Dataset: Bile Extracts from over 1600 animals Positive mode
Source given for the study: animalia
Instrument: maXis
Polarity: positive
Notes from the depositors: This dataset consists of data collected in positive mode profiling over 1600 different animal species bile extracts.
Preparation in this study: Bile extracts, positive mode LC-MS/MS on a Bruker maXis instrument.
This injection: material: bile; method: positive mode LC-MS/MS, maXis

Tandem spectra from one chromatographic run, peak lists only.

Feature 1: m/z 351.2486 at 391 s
#mass|abundance
121.035|107
121.066|74
149.025|1000
159.116|50
195.100|248
207.039|79
209.165|53
210.113|72
277.107|51
289.176|55
349.235|180
351.252|520

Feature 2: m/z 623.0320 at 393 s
#mass|abundance
125.993|54
287.946|59
289.942|83
331.950|127
351.962|108
393.973|256
413.977|160
415.975|138
455.988|202
457.983|65
475.990|275
477.990|446
478.996|55
540.005|1000
541.006|122
558.018|291
559.008|56
623.033|865

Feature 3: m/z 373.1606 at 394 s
#mass|abundance
149.023|678
150.027|138
155.066|86
163.039|125
184.070|64
205.082|56
245.052|64
245.082|100
246.089|53
289.190|53
303.081|829
304.088|140
311.292|54
315.187|53
317.104|84
326.086|52
371.158|622
373.160|1000

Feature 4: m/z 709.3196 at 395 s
#mass|abundance
184.074|47
245.067|18
303.085|303
304.074|47
305.095|18
346.274|19
359.146|1000
360.149|155
361.157|24
371.163|211
372.166|56
373.162|862
374.161|213
375.100|24
375.159|27
375.234|47
375.256|53
385.178|27

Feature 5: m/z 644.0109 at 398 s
#mass|abundance
286.992|32
303.082|64
304.982|35
305.215|84
316.208|40
317.105|33
319.225|50
343.230|47
349.251|37
359.145|1000
360.150|246
361.111|43
361.151|55
371.170|138
373.133|45
373.163|92
389.192|32
465.245|52

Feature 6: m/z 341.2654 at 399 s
#mass|abundance
136.934|92
148.967|50
149.023|95
155.110|77
199.039|59
208.016|48
228.946|47
316.999|48
341.265|1000

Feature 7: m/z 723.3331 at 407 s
#mass|abundance
184.077|32
247.028|19
303.083|302
304.092|41
331.113|15
348.285|25
359.043|26
359.145|933
359.223|16
360.147|181
361.127|26
385.171|51
387.176|1000
388.110|39
388.181|245
389.165|30
390.278|16
544.441|15

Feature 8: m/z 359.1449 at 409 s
#mass|abundance
108.079|34
149.025|161
151.027|20
184.073|49
245.092|16
301.151|19
303.083|188
304.089|32
305.088|25
319.209|17
359.144|1000

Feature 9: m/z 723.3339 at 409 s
#mass|abundance
184.039|42
184.079|149
303.082|290
304.087|68
343.225|34
348.232|33
348.283|35
359.052|54
359.146|1000
360.145|217
385.180|158
386.170|34
387.031|46
387.074|53
387.178|965
388.179|179
389.197|33
501.214|33

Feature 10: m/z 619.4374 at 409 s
#mass|abundance
184.079|59
245.938|58
287.944|59
301.144|71
331.953|107
351.961|78
393.968|192
413.976|117
415.955|90
455.990|178
457.986|95
475.993|192
477.989|368
539.904|69
540.005|906
541.008|115
558.023|369
619.440|1000

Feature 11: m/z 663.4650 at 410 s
#mass|abundance
125.005|39
140.070|47
149.008|40
184.073|71
303.079|144
331.108|40
333.216|41
348.276|56
353.268|54
359.100|110
359.143|337
360.141|114
385.184|55
387.175|194
388.164|60
622.009|55
622.039|73
663.464|1000

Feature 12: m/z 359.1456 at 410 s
#mass|abundance
121.015|21
134.074|22
148.988|25
149.026|100
150.030|19
157.026|25
184.069|28
189.118|21
245.073|21
247.007|17
301.127|22
303.083|284
359.145|1000

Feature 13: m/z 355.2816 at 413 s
#mass|abundance
100.070|24
117.080|26
121.108|33
126.030|22
149.024|129
149.065|28
151.089|46
165.094|37
172.019|22
184.078|44
193.149|25
207.029|40
246.232|22
263.243|23
331.919|23
355.282|1000

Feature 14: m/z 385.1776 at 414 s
#mass|abundance
149.015|50
165.070|64
167.079|52
173.127|40
181.076|38
185.106|39
187.077|43
193.105|50
207.036|43
229.059|42
261.073|57
287.202|42
303.087|46
303.179|46
304.088|44
360.237|42
383.145|73
385.176|1000

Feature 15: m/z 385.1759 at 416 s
#mass|abundance
103.058|108
105.066|57
153.071|57
165.068|148
175.021|53
180.095|200
181.102|115
187.114|71
194.111|54
213.126|59
228.988|57
257.070|57
270.146|52
275.092|55
279.074|75
293.089|67
383.139|414
385.176|1000

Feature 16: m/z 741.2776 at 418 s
#mass|abundance
146.980|30
158.946|27
184.077|108
303.078|39
357.224|28
359.146|1000
360.137|207
361.151|27
361.255|46
369.250|25
385.176|149
386.172|90
399.201|37
401.202|48
403.183|24
558.436|89
558.494|25
559.459|45

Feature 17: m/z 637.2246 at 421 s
#mass|abundance
149.024|178
184.075|326
185.077|76
207.020|56
257.064|34
263.089|32
303.033|74
303.084|343
304.090|49
307.222|83
331.227|191
357.061|45
357.132|396
358.132|72
359.145|1000
360.142|322
634.377|36
637.222|346

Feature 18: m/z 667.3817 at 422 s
#mass|abundance
149.028|15
184.075|27
189.021|22
303.084|26
331.134|19
331.223|120
332.229|17
333.236|12
335.251|63
353.172|35
354.172|13
359.001|16
359.061|43
359.147|1000
360.071|18
360.148|154
361.157|16
622.018|42

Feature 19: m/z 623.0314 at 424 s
#mass|abundance
184.075|86
287.948|80
289.941|51
331.951|89
333.952|57
353.950|59
393.967|193
411.984|57
413.968|137
415.978|132
455.987|279
457.981|95
475.988|232
477.986|435
540.005|1000
541.011|107
558.018|324
623.031|861

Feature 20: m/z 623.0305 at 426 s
#mass|abundance
125.996|74
184.077|154
289.944|90
331.955|156
333.950|86
351.960|117
365.259|97
393.970|235
413.973|141
415.970|199
455.986|222
457.988|84
475.992|227
477.988|402
540.005|1000
541.011|178
558.021|320
623.032|939

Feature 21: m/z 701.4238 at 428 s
#mass|abundance
184.073|73
303.083|38
359.145|997
360.150|221
361.151|40
365.265|1000
366.175|12
366.269|215
367.272|31
369.223|18

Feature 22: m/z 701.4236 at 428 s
#mass|abundance
184.076|128
301.142|16
303.086|44
359.146|1000
360.006|13
360.147|174
361.149|25
365.159|22
365.266|972
366.270|192
367.282|48
368.276|14
385.144|10
385.173|11
393.323|11
427.249|11

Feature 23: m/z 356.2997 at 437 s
#mass|abundance
124.977|232
149.025|899
303.026|349
303.082|1000
340.363|235
354.394|294

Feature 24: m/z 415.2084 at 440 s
#mass|abundance
112.066|47
119.088|62
140.950|54
140.966|52
148.021|51
149.025|148
164.026|50
166.066|64
184.072|72
197.116|62
208.127|58
255.228|54
278.282|75
303.087|325
359.134|144
413.211|128
413.330|193
415.203|1000

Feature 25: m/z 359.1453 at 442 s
#mass|abundance
141.087|30
149.023|99
150.031|31
151.107|27
184.035|31
184.080|88
185.138|28
303.078|111
359.143|1000

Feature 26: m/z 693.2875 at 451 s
#mass|abundance
184.076|256
203.074|63
301.211|60
303.082|124
335.259|113
347.256|67
359.145|968
360.138|147
367.192|48
381.209|57
413.187|121
505.139|78
506.163|49
579.191|57
579.225|59
637.219|129
691.448|61
693.286|1000

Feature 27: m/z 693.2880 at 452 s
#mass|abundance
149.034|36
184.075|87
203.070|46
303.054|26
303.086|102
335.258|43
347.247|36
359.149|1000
360.099|34
360.149|201
413.155|25
413.198|54
428.158|35
512.458|24
637.227|67
660.436|34
691.470|26
693.288|343

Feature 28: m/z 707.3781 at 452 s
#mass|abundance
104.114|60
184.075|1000
185.069|118
301.211|139
303.011|57
303.086|451
304.088|183
305.097|52
307.126|55
353.235|52
359.147|246
360.157|69
367.186|82
399.209|72
421.220|61
429.254|70
705.376|72
707.386|104

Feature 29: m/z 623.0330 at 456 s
#mass|abundance
289.941|71
303.083|236
331.955|147
351.951|84
353.952|65
393.972|206
395.961|62
413.974|172
415.971|153
455.982|177
457.989|80
475.995|188
477.989|433
540.004|1000
541.013|83
558.018|333
559.021|65
623.030|930

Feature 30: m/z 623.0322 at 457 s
#mass|abundance
184.077|68
248.979|67
289.941|113
290.927|73
303.081|100
329.956|106
331.952|119
351.957|190
393.969|305
413.973|188
415.975|154
455.987|202
475.994|291
477.992|396
540.006|994
541.006|177
558.015|451
623.030|1000

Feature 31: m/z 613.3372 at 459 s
#mass|abundance
148.958|24
149.019|70
184.077|36
195.138|29
203.081|31
207.028|24
215.079|27
227.075|24
303.087|1000
304.090|168
311.215|25
327.223|58
331.230|44
333.241|52
335.259|27
611.179|26
611.319|79
613.340|121

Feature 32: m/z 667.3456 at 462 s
#mass|abundance
158.968|45
184.073|55
200.942|56
223.134|33
226.947|31
306.214|29
306.282|41
327.234|42
348.068|39
359.145|148
361.276|33
381.293|39
382.308|40
383.223|87
385.251|31
387.200|39
622.026|73
667.343|1000

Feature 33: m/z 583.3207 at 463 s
#mass|abundance
149.026|104
150.027|17
245.077|29
301.137|48
302.990|10
303.083|1000
304.085|152
305.084|23

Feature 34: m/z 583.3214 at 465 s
#mass|abundance
149.024|116
245.078|30
301.145|16
303.083|1000
304.086|152
305.088|14
580.289|18
581.303|13

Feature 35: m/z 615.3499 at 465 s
#mass|abundance
149.023|75
245.080|34
303.083|1000
304.085|156
305.092|15
335.258|54
336.253|15
613.342|14
615.349|128

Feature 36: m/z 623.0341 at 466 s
#mass|abundance
168.005|74
289.946|87
329.962|110
331.956|143
333.953|116
351.960|74
393.973|248
395.972|76
413.974|141
415.971|135
455.985|246
457.986|101
475.991|257
477.988|417
540.005|1000
541.000|97
558.013|347
623.033|842

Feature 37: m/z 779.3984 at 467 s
#mass|abundance
184.071|132
226.957|45
232.915|21
303.084|67
310.935|28
359.064|33
359.143|839
360.152|159
361.155|24
381.292|24
387.189|37
399.170|21
443.077|33
443.237|1000
444.126|19
444.239|291
445.240|50
777.497|20

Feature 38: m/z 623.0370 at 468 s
#mass|abundance
289.945|80
303.082|112
329.957|58
331.953|131
351.962|86
373.968|66
393.966|239
413.976|107
415.975|129
455.993|161
457.982|77
475.996|232
477.987|284
478.986|78
540.005|806
541.010|169
558.020|319
623.034|1000

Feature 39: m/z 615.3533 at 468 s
#mass|abundance
106.970|15
149.026|88
150.041|18
188.992|15
245.061|17
303.084|1000
304.087|124
305.071|15
305.099|19
317.094|15
332.294|32
333.239|95
334.248|26
335.237|28
336.258|29
350.240|18
613.252|49
613.332|170

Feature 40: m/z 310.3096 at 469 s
#mass|abundance
100.079|53
111.120|48
114.071|53
114.094|221
128.106|111
142.109|129
142.128|127
156.138|150
170.157|39
184.172|115
198.138|41
198.182|58
212.197|83
226.225|40
247.240|72
256.267|49
268.270|51
310.309|1000

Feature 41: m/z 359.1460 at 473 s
#mass|abundance
131.071|63
149.026|92
167.030|54
303.085|219
304.079|87
359.144|1000

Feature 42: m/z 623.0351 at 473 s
#mass|abundance
289.946|59
290.930|65
303.086|60
331.953|79
333.951|56
351.935|63
351.960|71
393.972|169
413.969|126
415.975|201
455.982|164
475.995|188
477.988|372
478.981|69
540.005|1000
541.006|126
558.017|241
623.033|666

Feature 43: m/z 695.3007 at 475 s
#mass|abundance
134.994|39
146.982|47
158.963|53
184.081|35
216.933|32
264.269|32
303.091|65
359.048|31
359.075|93
359.145|1000
360.151|131
385.237|34
397.206|29
399.242|35
514.461|173
638.448|57
693.405|39
693.458|59

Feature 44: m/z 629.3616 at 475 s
#mass|abundance
149.024|144
184.074|74
209.150|58
216.947|51
245.067|56
303.084|1000
304.096|123
317.070|55
317.095|93
335.219|54
342.744|58
347.254|52
349.260|52
361.103|60
626.359|60
627.312|85
627.386|58
629.359|212

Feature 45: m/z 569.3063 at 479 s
#mass|abundance
149.025|131
150.027|12
245.079|30
303.084|1000
304.088|125
305.088|17
569.309|13

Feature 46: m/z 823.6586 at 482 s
#mass|abundance
161.098|23
184.076|345
185.079|38
237.165|23
419.316|22
423.322|1000
424.269|48
424.327|406
425.311|47
441.277|52
441.329|272
442.336|77
449.315|21
464.341|74
546.403|21
820.489|22
821.491|22
821.567|36

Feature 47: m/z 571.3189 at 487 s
#mass|abundance
149.024|145
150.029|21
167.032|14
184.896|14
229.014|17
245.072|43
283.274|12
284.293|15
303.083|1000
304.087|174
305.096|23
568.344|12
569.335|28
569.381|12
571.319|90

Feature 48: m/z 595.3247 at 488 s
#mass|abundance
145.066|13
147.996|16
149.023|141
150.028|28
200.951|30
219.076|11
245.081|61
247.020|16
253.884|11
283.250|16
301.094|13
301.143|12
303.004|17
303.082|1000
304.086|153
305.085|33
319.225|11
391.345|12

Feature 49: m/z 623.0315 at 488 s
#mass|abundance
309.959|64
329.968|77
331.950|147
333.951|73
351.959|67
393.968|207
413.971|156
415.971|236
455.987|241
457.985|76
475.997|269
477.937|85
477.989|521
478.975|92
540.008|1000
540.997|74
558.013|291
623.031|891

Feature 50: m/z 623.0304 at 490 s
#mass|abundance
204.978|72
216.923|74
291.942|102
292.927|76
331.955|136
351.962|110
393.968|247
413.974|218
415.974|141
455.993|206
457.983|77
475.995|167
477.986|417
478.992|72
540.009|944
541.015|140
558.015|362
623.032|1000

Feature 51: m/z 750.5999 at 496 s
#mass|abundance
171.007|16
189.017|19
301.141|127
302.146|20
359.145|275
360.147|54
360.324|13
413.264|1000
414.269|284
415.271|41

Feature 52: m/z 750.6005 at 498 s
#mass|abundance
158.961|16
171.009|12
184.078|19
189.016|33
226.949|19
301.140|127
302.143|20
303.086|24
359.043|12
359.146|545
360.152|108
360.320|12
361.148|17
413.264|1000
414.268|282
415.272|41

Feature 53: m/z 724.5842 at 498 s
#mass|abundance
170.999|14
184.074|85
189.016|32
301.073|12
301.137|120
302.143|30
303.089|61
331.112|14
334.248|15
334.308|25
413.265|1000
414.269|295
415.279|44
416.260|13
445.332|13
454.276|17
721.432|15
722.510|15

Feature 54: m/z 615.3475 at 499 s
#mass|abundance
245.078|76
247.025|70
301.142|62
302.151|48
303.082|1000
304.091|165
305.089|95
306.094|47
313.271|189
314.265|65
319.058|71
319.179|53
319.214|56
496.257|43
613.302|63
613.377|90
613.428|58
615.348|908

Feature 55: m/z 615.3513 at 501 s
#mass|abundance
149.021|167
205.193|53
247.015|57
275.215|49
303.080|1000
304.063|75
304.082|80
305.084|60
313.272|96
319.042|55
319.198|80
319.233|75
335.223|59
357.214|65
359.212|57
612.445|50
613.376|109
615.360|496

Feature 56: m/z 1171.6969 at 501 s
#mass|abundance
158.962|84
184.080|51
200.950|94
204.075|53
216.931|53
226.955|188
302.962|68
303.035|129
303.082|1000
304.091|173
326.863|58
466.216|65
597.284|55
597.336|162
598.346|89
608.897|57
737.884|54
1168.725|52

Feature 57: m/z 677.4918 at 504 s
#mass|abundance
135.001|51
155.073|46
184.078|392
200.919|108
200.952|907
209.122|45
270.967|51
294.939|47
303.087|374
307.179|47
336.924|157
355.190|52
449.155|45
674.513|88
675.409|54
675.459|80
675.500|65
677.490|1000

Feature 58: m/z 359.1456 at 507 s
#mass|abundance
149.018|56
150.016|57
184.060|51
303.069|105
303.095|108
357.288|51
359.143|1000

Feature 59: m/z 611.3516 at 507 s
#mass|abundance
149.025|115
200.955|41
245.079|35
303.083|1000
304.086|182
305.089|26

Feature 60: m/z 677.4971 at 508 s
#mass|abundance
135.004|19
158.969|41
184.073|244
188.053|24
200.951|345
201.955|39
226.953|66
227.130|23
264.262|23
303.045|21
303.087|147
304.087|40
335.208|21
336.916|46
674.493|25
675.418|33
675.485|29
677.497|1000

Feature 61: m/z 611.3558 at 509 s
#mass|abundance
149.025|101
200.951|52
245.076|44
246.083|12
303.084|1000
304.087|159
305.089|20
317.100|14
336.929|14

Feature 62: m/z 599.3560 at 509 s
#mass|abundance
149.024|137
150.032|13
158.961|13
200.954|31
226.946|10
245.079|21
303.084|1000
304.090|157
305.088|19
596.355|18
597.349|11
599.355|78

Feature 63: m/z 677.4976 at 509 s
#mass|abundance
127.039|21
135.010|28
149.028|21
158.970|25
184.033|24
184.076|214
200.954|419
215.088|32
226.930|37
303.088|65
333.241|21
336.930|81
365.199|21
674.457|28
675.412|55
675.461|48
675.502|42
677.495|1000

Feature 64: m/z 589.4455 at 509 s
#mass|abundance
182.890|27
184.893|41
188.070|30
190.928|28
195.048|22
200.960|38
226.966|24
250.153|24
250.180|37
252.873|22
320.855|26
335.211|31
337.151|31
368.334|23
463.300|38
473.271|27
587.460|39
589.439|1000

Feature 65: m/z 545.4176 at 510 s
#mass|abundance
144.041|39
184.888|43
210.174|24
216.915|33
226.879|113
231.115|26
252.873|35
293.114|48
293.135|43
293.202|27
303.087|31
304.085|27
361.186|27
383.304|25
404.713|28
419.272|69
542.546|33
545.415|1000

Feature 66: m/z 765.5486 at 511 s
#mass|abundance
151.105|55
158.964|95
184.074|306
200.956|133
226.951|250
294.946|101
301.129|59
303.064|120
303.090|235
304.795|49
352.913|50
359.153|71
627.388|49
757.508|56
761.590|55
762.502|76
763.417|124
765.548|1000

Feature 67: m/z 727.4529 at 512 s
#mass|abundance
149.023|29
200.941|11
245.078|13
303.083|1000
304.087|133
305.084|21
724.528|10
725.503|13
727.451|325

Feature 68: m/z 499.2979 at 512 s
#mass|abundance
119.058|20
149.002|28
149.028|57
158.961|111
184.030|19
184.887|53
226.953|133
243.131|22
245.081|34
252.878|24
303.086|250
304.085|61
443.233|65
444.234|47
499.302|1000

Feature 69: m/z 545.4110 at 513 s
#mass|abundance
107.085|43
135.001|107
142.066|39
155.073|38
157.049|51
161.132|35
171.063|48
200.942|65
216.903|36
226.879|59
252.161|39
252.874|77
294.861|46
319.158|42
542.486|40
545.414|1000

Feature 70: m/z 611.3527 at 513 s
#mass|abundance
135.002|89
149.023|87
150.025|46
200.950|513
226.947|39
245.073|36
283.260|40
301.138|49
303.081|1000
304.078|203
336.930|72
339.154|35
340.370|35
346.795|32
404.909|33
609.324|42
609.373|77
611.355|93

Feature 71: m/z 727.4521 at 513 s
#mass|abundance
149.025|19
303.083|1000
304.085|149
305.086|21
727.449|379

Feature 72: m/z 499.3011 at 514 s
#mass|abundance
149.020|69
158.940|26
158.965|134
163.043|19
226.953|140
235.032|15
245.080|43
252.854|26
303.003|18
303.081|209
304.081|49
305.070|17
443.234|37
444.244|18
497.136|17
497.365|17
499.298|1000

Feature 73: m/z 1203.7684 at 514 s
#mass|abundance
226.922|99
226.956|259
303.085|58
304.074|64
325.067|52
362.932|42
368.887|49
499.223|81
499.300|1000
500.306|198
501.299|97
501.397|53
592.813|50
634.357|49
727.452|819
728.451|279
729.458|104
730.493|41

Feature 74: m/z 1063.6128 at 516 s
#mass|abundance
158.956|100
200.938|94
216.931|118
226.949|352
270.976|111
303.084|444
359.045|68
359.141|1000
360.148|408
378.916|71
446.874|76
558.249|67
584.853|74
650.464|82
727.449|730
728.445|562
729.419|95
729.463|148
